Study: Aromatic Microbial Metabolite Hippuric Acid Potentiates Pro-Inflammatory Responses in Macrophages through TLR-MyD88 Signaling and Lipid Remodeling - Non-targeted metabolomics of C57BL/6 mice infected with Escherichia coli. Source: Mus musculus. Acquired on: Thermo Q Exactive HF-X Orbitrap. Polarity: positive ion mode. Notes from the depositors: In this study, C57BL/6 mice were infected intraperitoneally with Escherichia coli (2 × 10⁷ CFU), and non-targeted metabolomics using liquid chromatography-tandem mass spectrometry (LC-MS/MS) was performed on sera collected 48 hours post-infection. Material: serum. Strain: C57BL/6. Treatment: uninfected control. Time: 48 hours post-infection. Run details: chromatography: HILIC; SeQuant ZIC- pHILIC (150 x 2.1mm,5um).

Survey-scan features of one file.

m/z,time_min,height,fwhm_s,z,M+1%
255.0649,9.73,8.3e5,8,-,-
241.1300,9.73,3.9e5,8,-,-
239.1395,9.75,4.1e6,43,-,-
91.0545,9.75,1.9e6,237,-,-
171.0057,9.75,3.5e5,10,-,-
260.0534,9.75,3.4e5,7,-,-
145.0612,9.75,3.2e5,10,-,-
134.0815,9.77,8.6e5,9,-,-
304.2487,9.77,5.0e5,277,-,-
135.1019,9.79,5.3e6,21,-,-
191.0667,9.79,2.6e6,8,1,5
270.1010,9.79,1.3e6,9,-,-
271.1042,9.79,4.9e5,9,-,-
365.1060,9.79,3.9e5,12,-,-
212.0438,9.81,1.6e6,9,1,20
156.0772,9.81,5.8e5,24,-,-
148.0608,9.85,4.2e5,22,-,-
194.0851,9.88,6.6e6,14,-,-
263.0135,9.88,2.1e6,9,1,5
271.0277,9.88,1.0e6,10,-,-
245.0387,9.88,9.1e5,10,-,-
251.0416,9.88,7.6e5,11,-,-
241.0491,9.88,4.6e5,10,-,-
118.0866,9.90,6.2e6,15,-,-
175.0830,9.90,1.5e6,9,-,-
248.0425,9.90,5.2e5,10,-,-
308.0916,9.90,3.8e5,25,-,-
171.1133,9.92,6.3e6,33,-,-
262.1038,9.92,5.2e6,5,-,-
135.1019,9.92,4.9e6,7,-,-
161.1289,9.92,4.0e6,12,1,6
234.0776,9.92,1.9e6,23,1,8
190.9932,9.92,4.7e5,9,-,-
278.1253,9.94,7.0e5,14,1,16
133.0611,9.94,5.9e5,22,-,-
253.0088,9.96,5.9e5,9,-,-
231.0270,9.96,5.3e5,8,-,-
250.0515,9.96,4.1e5,17,-,-
248.0535,9.96,3.5e5,10,-,-
399.1451,9.98,1.1e6,9,1,16
263.1072,9.98,5.3e5,8,-,-
206.1140,9.98,4.9e5,9,-,-
180.0870,10.00,1.2e6,11,1,7
164.0087,10.00,4.9e5,9,-,-
64.0161,10.00,4.3e5,23,-,-
130.0503,10.02,5.1e6,8,-,-
61.0400,10.02,2.2e6,44,-,-
203.0531,10.02,2.1e6,6,1,6
221.0774,10.02,9.0e5,8,-,-
220.0042,10.02,3.6e5,7,-,-
244.0798,10.02,3.5e5,9,-,-
314.1239,10.04,5.4e6,8,1,15
195.1233,10.04,1.8e6,58,-,-
164.0744,10.04,1.7e6,10,1,7
121.0652,10.04,4.1e5,9,-,-
142.0268,10.05,4.2e6,11,-,-
335.0743,10.05,3.2e5,8,-,-
190.0504,10.07,4.9e5,112,-,-
97.0287,10.11,6.1e5,11,-,-
469.1067,10.11,5.7e5,9,-,-
198.0978,10.13,3.4e6,8,1,6
141.1139,10.13,2.1e6,5,-,-
256.9283,10.13,6.9e5,28,-,-
196.9616,10.13,4.7e5,8,-,-
279.0481,10.13,4.2e5,7,-,-
416.8612,10.15,2.1e6,10,1,5
98.9845,10.15,1.5e6,10,-,-
336.8947,10.15,1.5e6,15,-,-
201.9843,10.15,1.2e6,11,-,-
126.0917,10.15,5.8e5,14,-,-
438.8431,10.15,5.2e5,10,-,-
358.8767,10.15,3.7e5,28,-,-
190.0716,10.15,3.5e5,9,-,-
152.1285,10.17,1.8e6,12,-,-
143.1183,10.17,7.8e5,15,-,-
212.0906,10.17,6.4e5,10,-,-
116.1073,10.17,4.7e5,40,-,-
88.1124,10.17,3.3e5,35,-,-
487.0077,10.19,3.7e5,14,-,-
483.0158,10.21,4.9e6,12,1,12
370.0744,10.21,1.4e6,15,1,14
580.9929,10.21,6.7e5,12,1,18
298.0532,10.21,3.3e5,15,-,-
425.9941,10.22,5.2e5,12,-,-
194.0851,10.24,6.7e6,16,-,-
109.0288,10.24,4.6e5,10,-,-
151.0969,10.26,2.3e6,40,-,-
146.9808,10.26,5.8e5,129,-,-
212.1004,10.28,6.9e5,10,-,-
449.0780,10.28,3.3e5,14,-,-
152.1285,10.30,1.8e6,5,-,-
144.9826,10.30,1.3e6,184,-,-
276.1560,10.32,2.2e6,10,1,13
250.0385,10.32,3.3e5,11,-,-
141.1138,10.34,2.3e6,118,-,-
172.1337,10.34,2.3e6,12,-,-
219.1345,10.34,5.1e5,9,-,-
278.9103,10.34,3.7e5,36,-,-
118.0866,10.36,5.7e6,21,-,-
59.0607,10.36,4.7e6,13,-,-
